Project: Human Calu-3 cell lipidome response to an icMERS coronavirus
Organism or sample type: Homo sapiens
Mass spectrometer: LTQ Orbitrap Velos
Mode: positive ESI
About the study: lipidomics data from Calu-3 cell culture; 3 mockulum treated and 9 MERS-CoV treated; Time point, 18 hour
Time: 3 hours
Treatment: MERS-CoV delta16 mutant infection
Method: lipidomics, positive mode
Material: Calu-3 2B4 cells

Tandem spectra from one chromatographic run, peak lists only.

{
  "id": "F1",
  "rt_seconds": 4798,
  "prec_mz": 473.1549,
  "peaks": {"417.218": 1000, "417.153": 35, "407.061": 41, "361.156": 236, "320.968": 38, "314.079": 31, "296.943": 65, "295.780": 36, "283.114": 40, "262.102": 31, "246.735": 37, "237.082": 556, "216.887": 36, "195.036": 792, "116.967": 53, "104.992": 122, "103.075": 96, "91.914": 31}
}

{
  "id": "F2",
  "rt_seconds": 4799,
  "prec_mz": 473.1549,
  "peaks": {"456.391": 83, "455.421": 223, "454.363": 66, "437.364": 40, "431.330": 33, "429.339": 29, "417.276": 633, "415.301": 107, "414.267": 28, "413.332": 95, "412.432": 33, "399.316": 48, "391.340": 52, "388.117": 49, "385.288": 40, "288.950": 34, "237.087": 1000, "195.077": 94}
}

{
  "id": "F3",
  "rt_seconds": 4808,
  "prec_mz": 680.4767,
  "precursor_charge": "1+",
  "peaks": {"671.869": 74, "664.648": 78, "663.498": 570, "662.553": 1000, "661.890": 256, "645.405": 110, "624.414": 233, "622.776": 351, "621.891": 161, "620.862": 418, "619.947": 90, "606.539": 84, "605.526": 80, "598.386": 73, "596.107": 89, "595.269": 220, "568.442": 103, "523.352": 77}
}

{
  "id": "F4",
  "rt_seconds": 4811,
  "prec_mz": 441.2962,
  "peaks": {"424.385": 283, "423.322": 1000, "397.310": 102, "384.131": 135, "383.253": 500, "382.388": 149, "381.219": 792, "367.252": 394, "359.140": 280, "357.191": 223, "353.275": 186, "315.253": 197, "311.217": 153, "309.184": 259, "269.206": 142, "267.180": 108, "259.138": 295, "251.140": 135}
}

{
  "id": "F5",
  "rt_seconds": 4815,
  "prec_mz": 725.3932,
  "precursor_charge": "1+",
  "peaks": {"708.519": 118, "707.592": 364, "706.768": 248, "682.516": 199, "681.519": 301, "668.162": 127, "667.398": 146, "666.512": 1000, "665.308": 242, "643.332": 146, "641.096": 118, "627.606": 208, "600.597": 120, "365.243": 350, "364.217": 529, "362.317": 143, "361.252": 180, "351.400": 129}
}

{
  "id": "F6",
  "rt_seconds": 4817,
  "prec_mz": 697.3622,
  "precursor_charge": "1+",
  "peaks": {"680.525": 831, "679.685": 1000, "678.816": 361, "653.398": 141, "640.230": 268, "639.101": 738, "638.323": 192, "637.365": 570, "616.190": 109, "612.258": 285, "609.600": 107, "599.584": 394, "573.659": 125, "537.447": 85, "340.079": 154, "323.342": 327, "311.381": 641, "309.218": 84}
}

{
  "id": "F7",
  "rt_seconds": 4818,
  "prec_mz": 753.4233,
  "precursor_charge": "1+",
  "peaks": {"736.630": 169, "735.739": 1000, "734.750": 157, "710.676": 238, "695.289": 615, "694.541": 195, "693.456": 468, "672.006": 88, "671.128": 102, "669.351": 105, "668.251": 141, "655.639": 123, "612.617": 178, "393.395": 769, "392.335": 871, "364.444": 276, "362.384": 105, "361.313": 255}
}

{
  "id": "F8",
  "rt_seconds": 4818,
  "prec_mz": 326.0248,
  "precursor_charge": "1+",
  "peaks": {"267.992": 66, "267.010": 216, "266.986": 1000, "266.005": 128, "251.046": 18, "249.973": 150, "245.149": 17, "233.035": 48, "229.100": 17, "224.978": 530, "223.994": 308, "222.993": 16, "197.078": 18, "183.022": 26, "174.992": 29, "153.069": 30, "141.996": 20, "98.984": 118}
}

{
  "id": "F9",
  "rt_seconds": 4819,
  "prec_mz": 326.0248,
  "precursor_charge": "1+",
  "peaks": {"310.207": 90, "309.236": 273, "308.210": 68, "291.287": 39, "285.201": 97, "269.179": 78, "268.215": 40, "266.994": 1000, "266.183": 53, "253.168": 75, "250.979": 278, "245.099": 68, "239.115": 42, "197.078": 78, "177.074": 42, "137.065": 37, "132.968": 82, "123.040": 48}
}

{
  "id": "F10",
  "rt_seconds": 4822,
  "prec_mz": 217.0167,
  "peaks": {"200.115": 28, "199.169": 421, "189.108": 61, "176.023": 33, "173.046": 372, "161.127": 31, "159.131": 59, "158.015": 78, "157.023": 1000, "155.100": 343, "148.088": 20, "129.009": 43, "120.928": 25, "115.049": 48, "114.122": 51, "111.052": 53, "100.084": 20, "58.990": 115}
}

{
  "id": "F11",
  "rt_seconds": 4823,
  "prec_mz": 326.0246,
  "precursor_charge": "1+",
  "peaks": {"309.233": 65, "308.244": 348, "307.220": 237, "290.346": 35, "289.226": 35, "284.101": 62, "283.260": 30, "268.112": 66, "266.992": 291, "266.009": 1000, "265.233": 98, "264.200": 48, "263.222": 44, "233.212": 33, "193.190": 40, "182.051": 31, "181.071": 63, "123.058": 47}
}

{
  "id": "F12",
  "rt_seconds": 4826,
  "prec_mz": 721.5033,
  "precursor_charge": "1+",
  "peaks": {"704.611": 332, "703.646": 1000, "702.686": 184, "685.611": 207, "679.647": 172, "677.671": 189, "664.477": 167, "663.352": 498, "661.620": 582, "660.930": 157, "639.433": 295, "637.132": 164, "636.158": 201, "623.586": 170, "597.698": 305, "579.026": 204, "465.335": 147, "184.089": 462}
}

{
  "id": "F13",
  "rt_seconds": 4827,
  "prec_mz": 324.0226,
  "peaks": {"307.228": 285, "306.189": 1000, "305.242": 587, "289.299": 93, "282.172": 117, "281.154": 92, "279.999": 96, "278.175": 98, "277.238": 102, "266.111": 108, "265.047": 689, "263.984": 859, "263.146": 161, "239.073": 205, "235.132": 122, "209.141": 84, "179.992": 214, "178.948": 171}
}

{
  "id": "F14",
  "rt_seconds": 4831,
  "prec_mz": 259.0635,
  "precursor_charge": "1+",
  "peaks": {"242.112": 402, "241.223": 802, "240.299": 178, "217.053": 1000, "215.131": 192, "213.120": 92, "211.203": 71, "203.142": 77, "201.238": 302, "200.047": 91, "199.139": 283, "198.140": 127, "183.210": 90, "177.060": 251, "174.138": 125, "165.215": 94, "156.919": 430, "114.971": 79}
}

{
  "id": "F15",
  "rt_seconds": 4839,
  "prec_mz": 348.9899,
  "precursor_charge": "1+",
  "peaks": {"332.233": 125, "331.104": 1000, "313.272": 127, "306.099": 68, "305.259": 59, "303.299": 65, "291.144": 177, "290.138": 87, "288.989": 284, "275.167": 69, "267.006": 196, "264.002": 76, "261.160": 78, "195.177": 86, "181.172": 65, "179.086": 79, "123.084": 81, "97.028": 59}
}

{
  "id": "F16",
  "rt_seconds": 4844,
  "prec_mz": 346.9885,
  "peaks": {"330.312": 155, "329.251": 1000, "328.349": 227, "319.372": 140, "311.275": 183, "305.217": 95, "303.243": 122, "301.239": 165, "289.251": 287, "287.104": 330, "265.025": 156, "262.034": 262, "259.292": 128, "247.170": 120, "209.065": 143, "203.205": 146, "187.073": 139, "109.021": 121}
}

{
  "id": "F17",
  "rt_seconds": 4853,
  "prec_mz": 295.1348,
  "peaks": {"278.136": 101, "277.159": 1000, "276.160": 90, "267.215": 70, "253.153": 71, "251.268": 37, "249.277": 64, "237.047": 296, "235.197": 248, "233.176": 43, "223.211": 39, "221.167": 124, "207.039": 51, "181.083": 43, "179.114": 116, "149.090": 43, "137.041": 40, "123.003": 105}
}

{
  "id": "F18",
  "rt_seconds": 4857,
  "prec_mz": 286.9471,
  "peaks": {"224.965": 14, "222.870": 29, "205.043": 26, "204.955": 17, "177.067": 142, "176.938": 10, "168.791": 11, "160.974": 10, "104.992": 1000}
}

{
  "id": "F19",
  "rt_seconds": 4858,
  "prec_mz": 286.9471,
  "peaks": {"270.052": 153, "269.187": 484, "268.230": 179, "259.260": 142, "251.067": 53, "245.250": 151, "244.085": 119, "243.205": 69, "241.100": 46, "228.989": 207, "227.055": 192, "226.139": 44, "225.075": 66, "205.087": 134, "177.016": 135, "155.061": 62, "152.918": 51, "104.925": 1000}
}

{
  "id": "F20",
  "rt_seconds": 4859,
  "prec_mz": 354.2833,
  "peaks": {"337.275": 309, "336.331": 258, "320.356": 15, "318.282": 51, "313.032": 18, "297.189": 15, "296.261": 30, "295.192": 59, "294.250": 54, "272.153": 41, "269.127": 20, "267.105": 28, "266.254": 23, "183.156": 18, "182.138": 24, "175.098": 506, "137.028": 15, "103.017": 1000}
}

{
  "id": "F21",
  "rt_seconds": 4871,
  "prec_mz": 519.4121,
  "peaks": {"519.419": 1000, "502.453": 190, "501.394": 582, "476.565": 54, "475.409": 67, "462.201": 35, "461.268": 151, "460.310": 45, "459.408": 230, "458.741": 37, "457.487": 49, "445.311": 63, "437.162": 60, "435.001": 88, "434.063": 59, "431.414": 39, "387.212": 51, "371.220": 35}
}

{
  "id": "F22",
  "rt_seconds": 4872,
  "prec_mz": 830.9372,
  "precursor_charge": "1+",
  "peaks": {"830.939": 1000, "184.073": 171}
}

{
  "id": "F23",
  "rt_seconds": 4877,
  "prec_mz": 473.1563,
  "peaks": {"428.927": 35, "417.218": 726, "361.155": 545, "341.227": 42, "305.093": 107, "296.940": 71, "251.895": 43, "237.082": 260, "211.093": 42, "209.079": 66, "195.099": 49, "195.035": 1000, "123.118": 51, "119.922": 38, "116.967": 238, "109.101": 35, "104.992": 86, "103.074": 102}
}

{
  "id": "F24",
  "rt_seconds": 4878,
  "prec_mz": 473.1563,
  "peaks": {"456.350": 57, "455.429": 259, "454.497": 77, "429.235": 52, "417.312": 702, "415.198": 123, "414.286": 36, "413.267": 128, "399.335": 49, "391.324": 40, "389.226": 32, "388.103": 62, "385.352": 37, "357.218": 33, "325.280": 40, "288.952": 37, "237.071": 1000, "195.016": 65}
}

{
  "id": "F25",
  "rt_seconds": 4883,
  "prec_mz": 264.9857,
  "peaks": {"264.986": 772, "251.982": 13, "247.971": 32, "247.241": 60, "241.987": 14, "224.979": 26, "223.978": 245, "222.976": 1000, "221.992": 96, "207.003": 10, "205.972": 10, "135.117": 15, "123.117": 10, "111.116": 12, "109.101": 18, "97.101": 22, "95.085": 16}
}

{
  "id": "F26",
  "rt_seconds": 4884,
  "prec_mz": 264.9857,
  "peaks": {"247.177": 1000, "246.150": 102, "229.152": 61, "223.044": 49, "206.928": 53, "205.014": 115, "191.083": 50, "180.995": 51, "177.076": 62, "151.145": 76, "149.062": 78, "137.075": 43, "123.102": 56, "121.038": 42, "111.038": 70, "109.143": 58, "97.084": 47, "80.993": 53}
}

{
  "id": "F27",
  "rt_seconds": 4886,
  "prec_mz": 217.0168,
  "peaks": {"200.139": 37, "199.075": 419, "198.167": 39, "189.998": 27, "175.080": 150, "173.142": 281, "161.154": 28, "159.034": 39, "158.026": 94, "157.059": 1000, "155.908": 61, "155.072": 248, "135.047": 29, "129.038": 26, "123.027": 21, "115.065": 39, "111.062": 43, "60.013": 21}
}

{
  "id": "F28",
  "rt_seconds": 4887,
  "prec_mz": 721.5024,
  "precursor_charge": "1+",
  "peaks": {"704.751": 492, "703.632": 1000, "702.855": 309, "686.643": 193, "685.563": 210, "679.613": 204, "664.286": 186, "663.464": 399, "662.497": 299, "661.587": 654, "660.981": 254, "640.153": 235, "639.307": 324, "637.224": 262, "636.226": 320, "597.629": 230, "479.323": 190, "183.989": 472}
}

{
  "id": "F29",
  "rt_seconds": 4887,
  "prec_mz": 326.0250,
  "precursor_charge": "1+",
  "peaks": {"267.992": 80, "267.009": 253, "266.986": 1000, "266.005": 116, "251.046": 17, "249.973": 141, "245.148": 19, "233.036": 53, "224.978": 572, "223.994": 323, "207.973": 18, "197.078": 23, "183.022": 24, "174.992": 37, "163.034": 20, "153.070": 28, "141.995": 24, "98.984": 114}
}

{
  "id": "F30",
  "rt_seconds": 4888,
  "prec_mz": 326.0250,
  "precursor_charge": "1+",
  "peaks": {"310.180": 49, "309.197": 276, "291.245": 54, "285.128": 39, "269.170": 67, "268.274": 47, "266.985": 1000, "266.192": 97, "253.087": 69, "250.939": 300, "245.031": 96, "239.098": 40, "197.087": 67, "195.161": 43, "177.108": 41, "174.890": 45, "136.952": 53, "133.025": 44}
}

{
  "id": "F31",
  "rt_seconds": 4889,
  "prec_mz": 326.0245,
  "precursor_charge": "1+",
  "peaks": {"266.989": 1000, "266.005": 415, "265.004": 21, "248.972": 18, "224.978": 326, "223.978": 63, "222.993": 40}
}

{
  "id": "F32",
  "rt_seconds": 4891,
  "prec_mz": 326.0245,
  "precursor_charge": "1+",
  "peaks": {"309.124": 85, "308.206": 375, "307.257": 261, "284.150": 64, "283.199": 46, "282.101": 33, "281.243": 36, "268.188": 97, "267.033": 307, "265.977": 1000, "265.065": 107, "253.240": 42, "238.152": 49, "237.128": 37, "212.160": 34, "208.930": 39, "183.046": 44, "180.997": 39}
}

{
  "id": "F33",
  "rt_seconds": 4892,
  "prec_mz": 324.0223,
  "peaks": {"265.085": 11, "264.986": 1000, "264.002": 415, "238.999": 34, "222.976": 270, "179.027": 12, "138.000": 17}
}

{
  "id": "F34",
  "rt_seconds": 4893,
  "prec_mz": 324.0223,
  "peaks": {"307.292": 290, "306.302": 1000, "305.313": 570, "288.242": 76, "282.136": 214, "280.300": 82, "279.254": 79, "267.184": 75, "266.101": 259, "265.014": 860, "264.077": 878, "263.080": 71, "261.193": 84, "243.154": 87, "238.876": 188, "209.127": 95, "180.035": 192, "179.147": 126}
}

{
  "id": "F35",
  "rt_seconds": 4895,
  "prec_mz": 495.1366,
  "peaks": {"439.202": 694, "436.411": 11, "413.332": 10, "383.139": 412, "327.077": 107, "259.064": 1000, "217.017": 23, "205.964": 11, "109.100": 17}
}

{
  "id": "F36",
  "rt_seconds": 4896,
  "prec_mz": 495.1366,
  "peaks": {"478.443": 35, "477.405": 180, "476.419": 82, "453.391": 20, "451.464": 17, "439.230": 778, "437.307": 52, "436.398": 21, "435.262": 125, "434.358": 22, "433.452": 18, "421.411": 20, "413.238": 64, "410.057": 22, "407.148": 18, "383.185": 75, "309.261": 18, "259.073": 1000}
}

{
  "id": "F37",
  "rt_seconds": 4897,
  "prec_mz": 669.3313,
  "peaks": {"652.375": 215, "651.577": 599, "650.807": 183, "611.656": 191, "610.952": 1000, "609.367": 329, "587.859": 85, "584.174": 157, "581.577": 72, "539.287": 89, "443.272": 82, "381.315": 91, "339.955": 159, "312.287": 98, "311.263": 376, "295.335": 181, "284.216": 66, "283.210": 389}
}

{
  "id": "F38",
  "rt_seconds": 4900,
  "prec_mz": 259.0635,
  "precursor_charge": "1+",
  "peaks": {"242.168": 183, "241.165": 688, "240.246": 163, "231.215": 102, "223.148": 95, "217.054": 1000, "216.080": 97, "215.146": 144, "213.195": 73, "203.215": 112, "201.162": 53, "199.152": 298, "177.033": 75, "175.135": 88, "161.087": 88, "156.950": 311, "146.999": 86, "117.062": 53}
}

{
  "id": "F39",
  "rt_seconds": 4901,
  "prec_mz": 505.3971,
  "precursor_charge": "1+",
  "peaks": {"497.658": 72, "496.808": 478, "488.356": 282, "487.405": 1000, "486.517": 121, "463.411": 99, "461.314": 71, "448.258": 83, "447.379": 355, "446.363": 74, "445.231": 410, "444.543": 92, "424.127": 68, "423.069": 202, "421.121": 69, "420.181": 148, "417.278": 126, "363.129": 73}
}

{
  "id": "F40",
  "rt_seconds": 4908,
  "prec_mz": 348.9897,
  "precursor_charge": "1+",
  "peaks": {"332.329": 133, "331.261": 1000, "330.338": 194, "321.329": 95, "313.202": 120, "307.170": 70, "306.071": 80, "305.169": 70, "303.239": 86, "291.060": 339, "289.042": 339, "287.179": 83, "275.236": 70, "267.005": 169, "261.152": 115, "187.048": 85, "179.086": 68, "167.051": 79}
}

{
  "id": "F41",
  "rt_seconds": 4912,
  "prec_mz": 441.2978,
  "peaks": {"424.305": 259, "423.314": 1000, "405.360": 154, "383.200": 392, "382.314": 141, "381.229": 804, "367.267": 227, "359.125": 199, "357.134": 209, "355.958": 225, "353.329": 267, "323.270": 142, "315.308": 449, "311.218": 225, "309.132": 395, "269.065": 151, "259.032": 212, "253.172": 262}
}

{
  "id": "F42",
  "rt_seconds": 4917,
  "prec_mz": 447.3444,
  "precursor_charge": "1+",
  "peaks": {"431.121": 31, "430.352": 12, "429.263": 87, "389.194": 25, "387.345": 24, "386.735": 11, "307.172": 333, "306.019": 11, "289.069": 1000, "167.094": 21, "148.935": 76, "141.028": 802, "99.017": 223, "85.035": 231, "83.058": 16}
}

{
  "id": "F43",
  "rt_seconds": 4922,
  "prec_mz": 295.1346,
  "peaks": {"278.171": 130, "277.150": 1000, "259.184": 91, "253.165": 119, "251.223": 42, "249.179": 85, "237.083": 302, "235.014": 221, "221.131": 113, "207.102": 99, "178.993": 113, "177.137": 41, "167.118": 48, "151.097": 38, "139.078": 47, "136.962": 51, "123.040": 77, "111.055": 47}
}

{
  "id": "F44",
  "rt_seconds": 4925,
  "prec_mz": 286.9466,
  "peaks": {"269.151": 17, "240.231": 12, "230.135": 13, "222.873": 16, "207.974": 17, "204.861": 28, "180.176": 14, "177.067": 188, "162.982": 12, "124.999": 16, "104.992": 1000, "98.984": 16}
}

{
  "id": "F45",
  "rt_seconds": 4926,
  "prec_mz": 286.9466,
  "peaks": {"270.237": 58, "269.163": 422, "268.251": 204, "258.207": 39, "245.143": 167, "244.118": 103, "243.099": 122, "241.167": 39, "229.059": 234, "227.172": 146, "226.137": 39, "213.219": 143, "205.106": 208, "202.810": 40, "184.094": 38, "177.173": 56, "155.112": 46, "104.900": 1000}
}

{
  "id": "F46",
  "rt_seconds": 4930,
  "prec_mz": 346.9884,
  "peaks": {"330.158": 215, "329.269": 1000, "328.319": 100, "311.288": 79, "301.232": 136, "289.223": 118, "287.168": 269, "273.133": 141, "264.975": 164, "263.200": 87, "262.009": 140, "259.232": 206, "247.288": 82, "203.134": 89, "187.054": 196, "163.082": 88, "161.098": 113, "137.109": 79}
}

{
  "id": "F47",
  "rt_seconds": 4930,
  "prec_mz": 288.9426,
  "peaks": {"271.168": 31, "270.240": 26, "264.044": 13, "259.169": 20, "229.035": 41, "228.202": 17, "227.200": 178, "209.032": 16, "201.126": 19, "174.914": 58, "172.971": 117, "132.905": 13, "129.967": 14, "129.959": 15, "107.089": 21, "106.086": 424, "104.992": 1000}
}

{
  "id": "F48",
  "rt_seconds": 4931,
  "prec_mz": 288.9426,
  "peaks": {"272.202": 130, "271.127": 681, "270.287": 305, "253.169": 109, "247.190": 121, "246.148": 66, "245.208": 59, "243.218": 94, "230.999": 210, "228.972": 363, "228.093": 79, "227.163": 300, "206.992": 91, "179.158": 66, "107.001": 72, "106.039": 916, "104.982": 1000, "87.999": 186}
}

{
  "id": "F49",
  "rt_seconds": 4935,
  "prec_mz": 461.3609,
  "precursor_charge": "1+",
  "peaks": {"419.011": 65, "401.885": 63, "401.251": 135, "366.053": 60, "313.160": 81, "255.119": 131, "222.974": 99, "220.010": 54, "216.983": 76, "199.012": 64, "198.118": 62, "149.023": 1000, "133.085": 60, "111.008": 57, "92.929": 55}
}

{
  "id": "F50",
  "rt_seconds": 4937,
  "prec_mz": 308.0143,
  "peaks": {"291.228": 597, "290.205": 1000, "289.268": 430, "280.197": 178, "272.176": 108, "267.046": 590, "266.249": 177, "262.323": 91, "252.208": 94, "251.151": 149, "250.097": 277, "249.120": 136, "248.157": 338, "247.238": 124, "226.215": 104, "223.901": 119, "177.969": 204, "149.068": 105}
}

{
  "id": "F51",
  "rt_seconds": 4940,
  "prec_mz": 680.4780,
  "peaks": {"663.583": 875, "662.650": 1000, "661.936": 196, "645.469": 116, "644.559": 148, "637.401": 121, "636.470": 124, "624.571": 394, "623.244": 289, "622.476": 372, "621.361": 188, "620.556": 505, "619.749": 142, "598.122": 116, "596.201": 150, "595.271": 405, "592.491": 121, "568.537": 136}
}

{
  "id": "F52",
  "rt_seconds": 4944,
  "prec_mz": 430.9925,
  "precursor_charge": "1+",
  "peaks": {"361.025": 35, "343.014": 81, "320.917": 48, "317.981": 30, "316.926": 40, "312.296": 104, "311.294": 563, "262.762": 29, "260.874": 30, "210.950": 138, "208.952": 220, "197.218": 27, "184.985": 36, "141.916": 29, "107.965": 23, "104.992": 438, "98.984": 1000}
}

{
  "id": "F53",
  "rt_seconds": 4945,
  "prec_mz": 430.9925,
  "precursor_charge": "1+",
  "peaks": {"414.290": 111, "413.284": 771, "412.239": 246, "387.210": 107, "373.159": 384, "371.029": 445, "348.984": 512, "346.131": 154, "343.094": 211, "326.939": 89, "320.893": 1000, "318.979": 361, "312.361": 237, "311.267": 639, "237.097": 232, "210.972": 94, "208.956": 123, "104.956": 271}
}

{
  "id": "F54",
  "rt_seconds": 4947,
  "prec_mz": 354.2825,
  "peaks": {"337.236": 382, "336.280": 234, "326.306": 18, "319.321": 29, "318.357": 46, "313.084": 21, "312.139": 23, "297.121": 20, "296.185": 38, "295.094": 54, "294.171": 75, "273.069": 26, "272.158": 22, "269.075": 34, "267.073": 25, "182.008": 25, "175.052": 568, "102.970": 1000}
}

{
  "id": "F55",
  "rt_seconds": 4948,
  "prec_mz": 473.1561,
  "peaks": {"417.217": 1000, "410.895": 39, "361.156": 291, "331.176": 44, "296.942": 110, "267.117": 44, "253.141": 44, "237.082": 531, "207.141": 45, "203.829": 41, "195.036": 835, "181.081": 57, "177.784": 38, "133.086": 46, "123.041": 50, "116.968": 92, "104.992": 112, "103.075": 112}
}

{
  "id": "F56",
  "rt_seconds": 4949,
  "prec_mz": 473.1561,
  "peaks": {"456.249": 101, "455.362": 304, "454.441": 74, "417.212": 692, "415.200": 84, "413.159": 167, "412.261": 37, "399.284": 47, "390.958": 69, "389.188": 37, "388.074": 93, "385.294": 64, "315.183": 35, "290.923": 44, "267.047": 51, "259.172": 40, "237.033": 1000, "194.957": 104}
}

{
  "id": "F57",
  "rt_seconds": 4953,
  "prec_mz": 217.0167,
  "peaks": {"198.989": 524, "198.019": 84, "181.170": 41, "175.904": 52, "175.104": 182, "174.078": 50, "173.028": 590, "161.047": 59, "157.988": 147, "157.015": 1000, "156.064": 45, "155.038": 438, "147.035": 37, "143.061": 72, "140.067": 46, "114.068": 57, "110.964": 115, "59.039": 83}
}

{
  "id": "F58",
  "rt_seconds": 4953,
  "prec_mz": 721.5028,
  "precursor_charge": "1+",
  "peaks": {"671.592": 47, "606.738": 42, "569.583": 37, "530.694": 40, "400.996": 97, "345.747": 40, "336.350": 41, "185.076": 119, "184.073": 1000, "182.870": 34, "181.082": 38, "170.119": 33, "139.141": 36}
}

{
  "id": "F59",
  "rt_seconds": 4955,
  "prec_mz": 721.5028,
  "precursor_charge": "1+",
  "peaks": {"704.654": 626, "703.682": 1000, "702.908": 353, "678.520": 161, "675.437": 196, "663.547": 328, "662.325": 194, "661.623": 532, "661.021": 230, "659.528": 164, "639.427": 273, "637.140": 193, "636.465": 364, "635.533": 258, "633.619": 179, "597.594": 203, "575.578": 170, "184.070": 306}
}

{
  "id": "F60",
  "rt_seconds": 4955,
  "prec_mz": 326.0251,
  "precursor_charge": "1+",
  "peaks": {"267.992": 72, "267.011": 133, "266.986": 921, "266.005": 92, "253.138": 19, "251.047": 68, "249.973": 149, "233.036": 131, "229.100": 45, "228.093": 20, "224.978": 1000, "223.994": 463, "215.026": 57, "171.079": 23, "163.034": 28, "153.069": 89, "141.996": 26, "98.984": 153}
}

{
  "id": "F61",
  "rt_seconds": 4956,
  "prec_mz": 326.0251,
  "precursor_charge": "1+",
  "peaks": {"310.235": 48, "309.206": 325, "308.320": 88, "285.266": 62, "269.220": 46, "267.038": 1000, "266.183": 60, "253.104": 92, "250.972": 271, "245.109": 105, "239.197": 48, "197.055": 66, "195.155": 37, "183.011": 60, "175.038": 36, "163.015": 39, "137.055": 54, "133.062": 49}
}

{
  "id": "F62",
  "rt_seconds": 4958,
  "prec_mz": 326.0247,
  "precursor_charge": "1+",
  "peaks": {"266.988": 1000, "266.005": 403, "265.004": 20, "248.972": 19, "224.978": 318, "223.977": 67, "222.993": 38}
}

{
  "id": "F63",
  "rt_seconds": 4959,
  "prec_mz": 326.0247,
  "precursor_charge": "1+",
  "peaks": {"309.222": 109, "308.307": 471, "307.299": 275, "293.201": 32, "290.241": 44, "284.202": 54, "280.293": 37, "268.184": 114, "267.147": 278, "266.015": 1000, "265.183": 110, "251.165": 33, "244.169": 42, "241.124": 35, "194.193": 35, "183.095": 39, "137.039": 33, "123.148": 36}
}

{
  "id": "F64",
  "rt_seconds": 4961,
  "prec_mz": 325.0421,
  "peaks": {"308.185": 50, "307.254": 717, "306.278": 202, "296.312": 35, "289.361": 143, "283.136": 72, "267.085": 219, "266.053": 203, "265.061": 1000, "264.214": 63, "263.301": 33, "251.204": 102, "243.042": 87, "209.186": 38, "193.165": 78, "183.085": 41, "181.141": 94, "137.082": 38}
}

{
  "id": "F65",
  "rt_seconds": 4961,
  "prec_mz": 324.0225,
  "peaks": {"264.986": 1000, "264.003": 438, "238.999": 43, "222.976": 164}
}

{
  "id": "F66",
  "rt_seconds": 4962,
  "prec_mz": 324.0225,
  "peaks": {"307.229": 300, "306.192": 1000, "305.239": 561, "288.155": 80, "282.071": 160, "281.040": 71, "280.222": 70, "278.302": 70, "266.861": 71, "265.984": 281, "265.080": 471, "264.033": 799, "263.147": 136, "262.161": 78, "238.889": 241, "207.151": 66, "179.898": 198, "179.028": 98}
}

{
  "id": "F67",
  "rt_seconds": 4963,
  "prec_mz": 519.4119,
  "peaks": {"502.483": 280, "501.457": 1000, "484.402": 63, "483.472": 76, "476.547": 59, "475.722": 85, "461.329": 321, "460.341": 125, "459.425": 365, "458.383": 63, "457.322": 86, "445.380": 134, "443.392": 61, "434.980": 95, "434.254": 127, "389.339": 104, "330.984": 57, "253.254": 60}
}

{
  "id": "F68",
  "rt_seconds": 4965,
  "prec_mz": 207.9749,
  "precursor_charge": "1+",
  "peaks": {"192.091": 197, "191.155": 665, "190.135": 944, "189.046": 160, "180.096": 692, "179.136": 131, "167.039": 1000, "166.107": 666, "165.143": 212, "164.033": 255, "148.057": 366, "145.974": 116, "137.039": 454, "126.064": 193, "125.012": 421, "122.144": 121, "113.119": 128, "109.132": 149}
}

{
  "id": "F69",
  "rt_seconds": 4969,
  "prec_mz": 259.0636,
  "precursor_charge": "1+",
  "peaks": {"242.097": 192, "241.120": 350, "240.235": 215, "231.148": 79, "217.034": 1000, "215.130": 53, "213.174": 50, "203.207": 35, "201.078": 99, "200.106": 43, "199.131": 184, "198.172": 64, "197.108": 38, "196.087": 31, "185.206": 61, "177.002": 121, "156.864": 330, "123.009": 52}
}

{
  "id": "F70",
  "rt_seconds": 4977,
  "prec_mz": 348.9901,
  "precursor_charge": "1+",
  "peaks": {"340.267": 70, "332.071": 127, "331.211": 1000, "330.217": 120, "313.240": 110, "306.312": 87, "305.137": 118, "303.285": 127, "292.359": 75, "291.135": 153, "289.128": 308, "285.341": 84, "267.021": 226, "265.236": 156, "261.178": 127, "251.119": 70, "186.913": 65, "179.078": 75}
}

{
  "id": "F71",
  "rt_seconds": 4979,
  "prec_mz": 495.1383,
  "peaks": {"439.202": 391, "383.140": 100, "259.064": 1000}
}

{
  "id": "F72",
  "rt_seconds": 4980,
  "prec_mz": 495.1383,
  "peaks": {"478.439": 26, "477.344": 236, "476.379": 70, "459.496": 22, "439.193": 915, "437.323": 45, "435.347": 146, "434.423": 39, "421.181": 30, "413.212": 50, "410.053": 26, "407.221": 29, "393.368": 18, "383.244": 38, "363.276": 15, "331.200": 15, "259.009": 1000, "239.151": 16}
}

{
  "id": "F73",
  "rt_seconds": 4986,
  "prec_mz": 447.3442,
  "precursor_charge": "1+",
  "peaks": {"431.207": 25, "429.404": 73, "428.432": 10, "389.226": 21, "387.049": 32, "307.134": 362, "289.034": 1000, "287.160": 13, "166.998": 15, "148.924": 84, "141.037": 866, "99.040": 221, "85.033": 251, "83.110": 21}
}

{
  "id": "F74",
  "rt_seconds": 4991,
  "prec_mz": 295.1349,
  "peaks": {"278.160": 177, "277.176": 1000, "276.189": 53, "259.255": 127, "253.027": 135, "249.225": 60, "239.202": 71, "238.138": 45, "237.071": 223, "235.135": 223, "211.153": 43, "209.120": 44, "207.029": 72, "181.064": 59, "179.030": 149, "176.973": 53, "137.027": 61, "123.046": 65}
}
